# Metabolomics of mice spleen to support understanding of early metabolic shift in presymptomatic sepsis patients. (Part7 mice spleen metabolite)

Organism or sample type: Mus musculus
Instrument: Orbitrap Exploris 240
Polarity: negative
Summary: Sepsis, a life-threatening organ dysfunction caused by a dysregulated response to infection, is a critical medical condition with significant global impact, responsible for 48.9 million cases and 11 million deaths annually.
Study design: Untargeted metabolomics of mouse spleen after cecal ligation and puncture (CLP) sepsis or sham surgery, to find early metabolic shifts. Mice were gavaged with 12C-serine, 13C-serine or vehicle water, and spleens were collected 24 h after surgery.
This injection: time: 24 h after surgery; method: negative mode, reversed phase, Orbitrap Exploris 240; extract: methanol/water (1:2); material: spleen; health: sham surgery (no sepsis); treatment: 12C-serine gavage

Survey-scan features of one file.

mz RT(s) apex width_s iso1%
204.018 852 4.2e4 45 -
218.952 852 3.9e4 19 -
778.711 852 3.8e4 17 -
241.914 856 8.5e4 25 -
312.836 856 7.3e4 8 -
385.163 856 5.2e4 25 -
176.875 856 4.0e4 15 -
304.915 856 5.1e4 10 -
165.894 856 4.9e4 25 -
86.947 856 4.7e4 47 -
197.924 856 4.6e4 18 -
256.868 856 3.9e4 11 -
527.808 858 5.0e4 13 -
463.891 858 4.9e4 9 -
182.902 858 4.0e4 6 -
519.778 858 4.0e4 22 -
181.907 858 3.8e4 26 -
219.951 859 1.1e5 15 -
672.780 859 4.2e4 48 -
278.890 859 3.8e4 7 -
147.935 859 3.6e4 11 -
154.974 860 4.0e4 26 -
669.750 861 4.2e4 24 -
225.799 861 4.1e4 17 -
418.846 861 3.8e4 11 -
538.801 862 3.8e4 6 -
159.887 862 3.7e4 10 -
141.936 863 4.4e4 26 -
463.162 863 3.7e4 10 -
544.818 863 3.6e4 4 -
445.239 864 5.8e4 18 -
248.922 864 4.2e4 7 -
470.198 864 8.1e4 13 -
342.854 864 4.5e4 8 -
477.141 864 3.7e4 5 -
166.994 865 4.1e4 45 -
156.895 865 3.7e4 13 -
425.170 866 2.6e5 9 36
383.190 866 2.4e5 5 25
464.164 866 2.3e5 13 23
460.213 866 2.0e5 11 -
402.164 866 1.6e5 11 38
454.135 866 1.5e5 14 28
223.902 866 1.4e5 11 -
450.184 866 1.2e5 14 -
475.196 866 1.0e5 10 -
444.106 866 8.9e4 14 -
235.827 866 6.9e4 18 -
712.459 866 6.4e4 8 -
410.198 866 6.2e4 9 -
259.872 866 5.6e4 26 -
428.187 866 5.5e4 5 -
397.138 866 5.3e4 39 -
355.158 866 4.0e4 5 -
176.875 866 3.6e4 9 -
487.170 866 8.6e4 9 -
446.103 866 6.4e4 13 -
440.156 866 5.7e4 14 -
633.166 866 5.6e4 11 -
136.892 866 5.2e4 39 -
503.156 866 4.6e4 13 -
175.942 866 4.2e4 94 -
350.858 866 4.2e4 40 -
473.191 868 8.0e4 11 -
575.125 868 6.7e4 11 -
461.216 868 5.3e4 11 -
135.895 868 4.7e4 7 -
542.180 868 3.7e4 10 -
175.962 868 6.3e4 41 -
452.181 869 4.4e4 10 -
319.890 869 3.7e4 15 -
187.873 869 3.7e4 4 -
136.872 870 4.3e4 19 -
372.901 871 4.5e4 24 -
187.889 874 4.0e4 103 -
582.881 874 3.7e4 9 -
541.825 874 4.0e4 9 -
223.902 875 1.3e5 9 -
690.749 875 3.7e4 7 -
235.827 876 5.0e4 19 -
99.962 876 4.3e4 7 -
225.799 876 4.3e4 4 -
657.718 876 3.6e4 11 -
168.836 877 4.5e4 28 -
754.740 877 4.0e4 13 -
184.890 877 3.7e4 35 -
451.808 878 4.3e4 15 -
187.873 878 3.8e4 7 -
294.880 878 3.8e4 19 -
223.902 879 1.3e5 6 -
561.866 880 4.3e4 18 -
417.849 880 3.7e4 6 -
538.801 881 4.2e4 16 -
265.148 883 3.7e4 12 -
270.971 885 4.9e4 96 -
308.864 885 3.9e4 5 -
598.855 885 4.1e4 55 -
143.914 885 3.8e4 22 -
384.874 885 3.8e4 21 -
553.876 885 3.8e4 11 -
250.884 885 3.7e4 14 -
206.855 885 3.6e4 7 -
260.916 886 3.9e4 11 -
678.797 886 3.7e4 9 -
260.902 887 3.9e4 7 -
191.932 889 5.0e4 20 -
173.876 889 3.8e4 20 -
507.876 891 3.9e4 9 -
223.902 893 1.3e5 11 -
669.749 893 3.6e4 18 -
790.696 894 4.4e4 7 -
218.952 895 3.7e4 18 -
